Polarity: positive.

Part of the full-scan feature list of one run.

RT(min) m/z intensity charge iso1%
16.18 498.384 1.3e2 - -
16.18 512.398 1.2e2 - -
16.18 587.504 1.1e2 - -
16.18 660.618 1.1e2 - -
16.18 476.403 8.9e1 - -
16.18 462.385 7.6e1 - -
16.18 616.434 7.1e1 - -
16.18 541.417 6.4e1 - -
16.18 675.621 6.4e1 - -
16.18 714.544 5.6e1 - -
16.18 486.482 4.5e1 - -
16.18 610.163 4.5e1 - -
16.18 691.669 3.1e1 - -
16.19 533.461 1.2e2 - -
16.19 557.439 1.1e2 - -
16.19 493.430 1.0e2 - -
16.19 517.429 8.9e1 - -
16.19 397.335 6.1e1 - -
16.19 393.306 5.3e1 - -
16.19 511.372 5.1e1 - -
16.19 514.507 4.3e1 - -
16.19 591.542 1.3e2 - -
16.19 490.419 9.3e1 - -
16.19 337.322 8.1e1 - -
16.19 696.599 7.1e1 - -
16.19 502.416 6.8e1 - -
16.19 514.415 6.2e1 - -
16.19 426.389 6.0e1 - -
16.19 291.247 6.0e1 - -
16.19 500.405 5.9e1 - -
16.19 407.321 5.2e1 - -
16.19 612.622 4.3e1 - -
16.19 409.338 4.3e1 - -
16.19 609.481 4.0e1 - -
16.19 706.698 3.9e1 - -
16.20 702.522 1.2e2 - -
16.20 685.500 1.1e2 - -
16.20 519.452 1.0e2 - -
16.20 599.498 9.8e1 - -
16.20 503.409 9.7e1 - -
16.20 439.376 7.6e1 - -
16.20 483.451 7.6e1 - -
16.20 448.372 7.6e1 - -
16.20 627.534 7.4e1 - -
16.20 422.355 6.8e1 - -
16.20 465.320 6.6e1 - -
16.20 716.533 5.4e1 - -
16.20 513.506 5.1e1 - -
16.20 352.300 4.9e1 - -
16.20 511.383 4.3e1 - -
16.20 413.368 3.4e1 - -
16.20 251.185 3.2e1 - -
16.21 553.520 1.3e2 - -
16.21 558.475 1.3e2 - -
16.21 505.431 1.0e2 - -
16.21 621.582 9.7e1 - -
16.21 516.430 9.4e1 - -
16.21 569.566 9.2e1 - -
16.21 671.558 7.1e1 - -
16.21 421.336 6.9e1 - -
16.21 582.458 6.3e1 - -
16.21 527.517 5.9e1 - -
16.21 412.374 4.9e1 - -
16.21 472.358 4.8e1 - -
16.21 697.582 4.6e1 - -
16.22 662.623 1.2e2 - -
16.22 452.395 1.2e2 - -
16.22 545.452 1.1e2 - -
16.22 640.552 1.1e2 - -
16.22 435.353 8.7e1 - -
16.22 513.390 8.0e1 - -
16.22 465.401 8.0e1 - -
16.22 790.569 5.2e1 - -
16.22 500.502 4.4e1 - -
16.22 730.532 4.2e1 - -
16.22 731.563 3.6e1 - -
16.23 423.345 1.1e2 - -
16.23 484.472 7.7e1 - -
16.23 637.622 7.3e1 - -
16.23 425.365 7.2e1 - -
16.23 102.090 4.9e1 - -
16.23 679.644 4.7e1 - -
16.23 381.312 3.9e1 - -
16.24 509.461 1.2e2 - -
16.24 684.559 1.0e2 - -
16.24 670.570 9.9e1 - -
16.24 543.421 9.4e1 - -
16.24 503.420 8.0e1 - -
16.24 499.379 7.7e1 - -
16.24 633.592 7.6e1 - -
16.24 704.678 6.7e1 - -
16.24 426.379 6.2e1 - -
16.24 460.368 5.8e1 - -
16.24 610.487 5.6e1 - -
16.24 409.344 4.8e1 - -
16.24 322.287 4.2e1 - -
16.24 605.549 1.3e2 - -
16.24 542.423 1.3e2 - -
16.24 584.481 1.2e2 - -
16.24 525.497 1.2e2 - -
16.24 626.545 1.1e2 - -
16.24 217.106 6.7e1 - -
16.24 474.375 6.3e1 - -
16.24 457.335 5.2e1 - -
16.24 195.120 3.9e1 - -
16.24 378.300 3.5e1 - -
16.25 605.558 1.3e2 - -
16.25 612.515 1.1e2 - -
16.25 490.412 9.7e1 - -
16.25 629.545 9.7e1 - -
16.25 451.379 9.1e1 - -
16.25 583.581 7.2e1 - -
16.25 630.173 7.0e1 - -
16.25 686.632 6.9e1 - -
16.25 394.332 6.8e1 - -
16.25 433.338 6.5e1 - -
16.25 679.436 4.5e1 - -
16.26 481.429 1.0e2 - -
16.26 575.516 1.0e2 - -
16.26 511.478 9.6e1 - -
16.26 441.341 8.3e1 - -
16.26 664.647 8.2e1 - -
16.26 655.539 6.4e1 - -
16.26 707.470 5.6e1 - -
16.26 371.094 4.7e1 - -
16.26 142.099 3.5e1 - -
16.27 595.575 1.2e2 - -
16.27 380.315 1.0e2 - -
16.27 437.369 1.0e2 - -
16.27 660.610 1.0e2 1 59
16.27 642.196 8.1e1 - -
16.27 663.624 6.9e1 - -
16.27 702.663 6.4e1 - -
16.27 651.526 5.9e1 - -
16.27 402.288 5.8e1 - -
16.27 584.592 4.8e1 - -
16.27 683.596 4.5e1 - -
16.27 420.345 3.6e1 - -
16.28 485.371 1.2e2 - -
16.28 493.428 1.1e2 - -
16.28 463.381 9.1e1 - -
16.28 475.377 8.2e1 - -
16.28 712.600 7.5e1 - -
16.28 631.577 7.3e1 - -
16.28 597.592 7.2e1 - -
16.28 355.289 7.1e1 - -
16.28 645.581 6.4e1 - -
16.28 694.571 4.5e1 - -
16.28 621.400 4.1e1 - -
16.29 561.487 1.1e2 - -
16.29 478.415 1.1e2 - -
16.29 443.322 8.9e1 - -
16.29 585.483 8.5e1 - -
16.29 515.415 7.5e1 - -
16.29 541.420 7.2e1 - -
16.29 688.647 6.6e1 - -
16.29 471.347 6.0e1 - -
16.29 446.325 6.0e1 - -
16.29 527.525 5.6e1 - -
16.29 460.364 5.6e1 - -
16.29 368.305 5.1e1 - -
16.29 751.482 5.1e1 - -
16.29 699.423 3.9e1 - -
16.29 461.265 3.6e1 - -
16.30 628.535 1.2e2 - -
16.30 519.446 1.1e2 - -
16.30 557.443 9.9e1 - -
16.30 658.604 8.8e1 - -
16.30 616.443 8.7e1 - -
16.30 699.577 5.1e1 - -
16.30 375.262 3.2e1 - -
16.30 648.610 1.3e2 - -
16.30 581.563 1.2e2 - -
16.30 702.513 1.1e2 - -
16.30 598.504 9.6e1 - -
16.30 423.342 9.4e1 - -
16.30 528.530 4.1e1 - -
16.31 642.561 1.2e2 - -
16.31 543.433 1.0e2 - -
16.31 559.471 9.3e1 - -
16.31 647.595 8.4e1 - -
16.31 623.607 7.2e1 - -
16.31 714.544 6.4e1 - -
16.31 700.643 5.5e1 - -
16.31 182.963 4.6e1 - -
16.31 969.632 4.3e1 - -
16.32 607.568 1.3e2 - -
16.32 662.628 1.2e2 - -
16.32 601.501 1.1e2 - -
16.32 425.359 9.5e1 - -
16.32 664.638 9.2e1 - -
16.32 489.402 8.6e1 - -
16.32 447.343 8.6e1 - -
16.32 639.265 6.4e1 - -
16.32 655.248 6.2e1 - -
16.32 707.465 5.5e1 - -
16.32 747.543 5.1e1 - -
16.32 500.497 4.3e1 - -
16.32 969.613 4.1e1 - -
16.32 514.516 3.7e1 - -
16.33 424.353 1.3e2 - -
16.33 569.563 1.1e2 - -
16.33 366.309 1.0e2 - -
16.33 635.589 9.5e1 - -
16.33 499.386 8.9e1 - -
16.33 377.292 8.6e1 - -
16.33 435.357 7.6e1 - -
16.33 367.301 7.4e1 - -
16.33 542.552 5.2e1 - -
16.33 731.561 3.7e1 - -
16.34 577.525 1.3e2 - -
16.34 561.481 1.2e2 - -
16.34 535.478 1.2e2 - -
16.34 626.534 1.1e2 - -
16.34 503.405 9.6e1 - -
16.34 488.392 9.1e1 - -
16.34 583.573 8.2e1 - -
16.34 483.440 7.4e1 - -
16.34 415.290 6.9e1 - -
16.34 921.662 5.9e1 1 62
16.34 313.234 5.7e1 - -
16.34 964.681 5.6e1 - -
16.34 103.957 5.3e1 - -
16.34 444.339 5.1e1 - -
16.34 355.284 5.0e1 - -
16.34 612.619 4.9e1 - -
16.34 791.581 4.1e1 - -
16.34 941.591 3.3e1 - -
16.35 876.632 1.3e2 - -
16.35 529.409 1.3e2 - -
16.35 561.492 1.2e2 - -
16.35 585.476 1.0e2 - -
16.35 676.644 9.4e1 - -
16.35 688.636 8.8e1 - -
16.35 502.410 8.7e1 - -
16.35 690.659 6.9e1 - -
16.35 434.352 4.6e1 - -
16.35 531.421 1.3e2 - -
16.35 525.492 1.2e2 - -
16.35 467.397 1.2e2 - -
16.35 464.404 9.9e1 - -
16.35 469.351 8.4e1 - -
16.35 399.306 8.2e1 - -
16.35 658.606 8.2e1 - -
16.35 710.617 7.2e1 - -
16.35 679.653 3.9e1 - -
16.36 571.451 1.3e2 - -
16.36 445.309 1.3e2 - -
16.36 518.455 1.2e2 - -
16.36 636.619 1.2e2 - -
16.36 533.457 1.0e2 - -
16.36 517.428 8.6e1 - -
16.36 573.491 7.3e1 - -
16.36 617.449 6.9e1 - -
16.36 554.424 6.7e1 - -
16.36 470.454 6.4e1 - -
16.36 926.594 6.3e1 - -
16.36 419.320 5.7e1 - -
16.36 102.088 5.7e1 - -
16.36 511.377 5.3e1 - -
16.36 727.579 5.1e1 - -
16.36 730.688 4.3e1 - -
16.36 417.315 4.1e1 - -
16.36 883.598 3.5e1 - -
16.36 485.478 3.1e1 - -
16.37 581.558 1.4e2 - -
16.37 881.585 1.3e2 - -
16.37 925.608 9.0e1 - -
16.37 443.322 8.7e1 - -
16.37 421.343 7.3e1 - -
16.37 515.416 7.1e1 - -
16.37 645.583 6.5e1 - -
16.37 448.365 6.2e1 - -
16.37 542.545 5.8e1 - -
16.37 834.593 5.7e1 - -
16.37 897.567 5.6e1 - -
16.37 402.279 5.1e1 - -
16.37 381.314 5.1e1 - -
16.37 934.674 4.7e1 1 67
16.37 322.286 4.4e1 - -
16.37 409.340 4.1e1 - -
16.38 584.483 1.3e2 - -
16.38 523.477 1.2e2 - -
16.38 542.415 1.2e2 - -
16.38 567.545 1.1e2 - -
16.38 441.348 1.1e2 - -
16.38 558.470 1.0e2 - -
16.38 652.646 8.5e1 - -
16.38 635.598 8.5e1 - -
16.38 411.349 8.0e1 - -
16.38 596.489 7.5e1 - -
16.38 555.434 6.4e1 - -
16.38 371.278 5.8e1 - -
16.38 217.105 5.6e1 - -
16.38 673.508 5.0e1 - -
16.38 427.382 4.4e1 - -
16.38 795.522 4.1e1 - -
16.38 407.327 3.9e1 - -
16.38 182.187 3.1e1 - -
16.39 646.598 1.3e2 - -
16.39 596.583 1.2e2 - -
16.39 493.434 9.7e1 - -
16.39 846.626 6.0e1 - -
16.39 597.470 5.6e1 - -
16.39 556.554 5.6e1 - -
16.39 584.589 5.3e1 - -
16.39 760.545 4.1e1 - -
16.39 768.645 3.5e1 - -
16.40 491.406 9.7e1 - -
16.40 273.162 9.3e1 - -
16.40 674.624 8.6e1 - -
16.40 672.618 6.2e1 - -
16.40 582.461 6.2e1 - -
16.40 637.628 5.4e1 - -
16.40 359.231 3.4e1 - -
16.41 621.564 1.1e2 - -
16.41 492.428 1.1e2 - -
16.41 638.626 1.0e2 - -
16.41 654.566 9.0e1 - -
16.41 882.585 8.0e1 - -
16.41 394.337 7.5e1 - -
16.41 838.570 7.3e1 - -
16.41 421.337 6.1e1 - -
16.41 354.280 6.1e1 - -
16.41 426.382 6.0e1 - -
16.41 397.333 6.0e1 - -
16.41 795.546 5.9e1 - -
16.41 890.648 5.1e1 - -
16.41 706.683 4.5e1 - -
16.41 499.490 3.5e1 - -
16.41 195.121 3.3e1 - -
16.41 417.305 3.2e1 - -
16.41 431.308 3.1e1 - -
16.41 563.503 1.3e2 - -
16.41 619.562 1.2e2 - -
16.41 557.449 1.0e2 - -
16.41 447.349 9.8e1 - -
16.41 423.338 9.8e1 - -
16.41 102.085 6.5e1 - -
16.41 422.353 5.8e1 - -
16.41 460.369 5.6e1 - -
16.41 541.538 5.3e1 - -
16.41 680.670 5.0e1 - -
16.41 338.331 5.0e1 - -
16.41 369.298 3.9e1 - -
16.41 413.267 3.1e1 - -
16.42 793.537 1.3e2 1 62
16.42 650.630 1.1e2 - -
16.42 380.319 7.7e1 - -
16.42 692.670 6.6e1 - -
16.42 853.539 6.3e1 - -
16.42 707.473 5.9e1 - -
16.42 442.407 4.3e1 - -
16.42 847.621 4.1e1 - -
16.43 612.514 1.4e2 - -
16.43 449.367 9.9e1 - -
16.43 513.403 9.0e1 - -
16.43 663.606 8.9e1 - -
16.43 790.574 8.3e1 - -
16.43 439.383 7.9e1 - -
16.43 623.607 7.6e1 - -
16.43 393.313 6.7e1 - -
16.43 408.351 6.4e1 - -
16.43 720.678 4.4e1 - -
16.43 409.347 4.2e1 - -
16.43 412.371 3.9e1 - -
16.43 514.517 3.8e1 - -
16.43 416.304 3.7e1 - -
16.44 558.481 1.1e2 - -
16.44 664.628 1.0e2 - -
16.44 624.611 1.0e2 - -
16.44 530.445 9.8e1 - -
16.44 490.419 8.5e1 - -
16.44 726.602 7.7e1 - -
16.44 682.601 7.2e1 - -
16.44 672.504 5.9e1 - -
16.44 412.363 4.2e1 - -
16.45 615.492 1.4e2 - -
16.45 512.396 1.3e2 - -
16.45 480.432 1.3e2 - -
16.45 633.590 1.0e2 - -
16.45 530.436 9.9e1 - -
16.45 459.341 7.9e1 - -
16.45 696.596 6.9e1 - -
16.45 368.303 5.4e1 - -
16.45 371.271 5.2e1 - -
16.45 716.525 4.6e1 - -
16.46 648.615 1.4e2 - -
16.46 644.574 1.2e2 - -
16.46 610.596 1.1e2 - -
16.46 660.625 8.7e1 - -
16.46 802.599 8.0e1 1 57
16.46 577.373 4.9e1 - -
16.46 716.675 3.8e1 - -
16.46 458.347 3.3e1 - -
16.46 441.359 1.3e2 - -
16.46 577.528 1.3e2 - -
16.46 559.470 9.9e1 - -
16.46 461.368 9.4e1 - -
16.46 610.503 7.4e1 - -
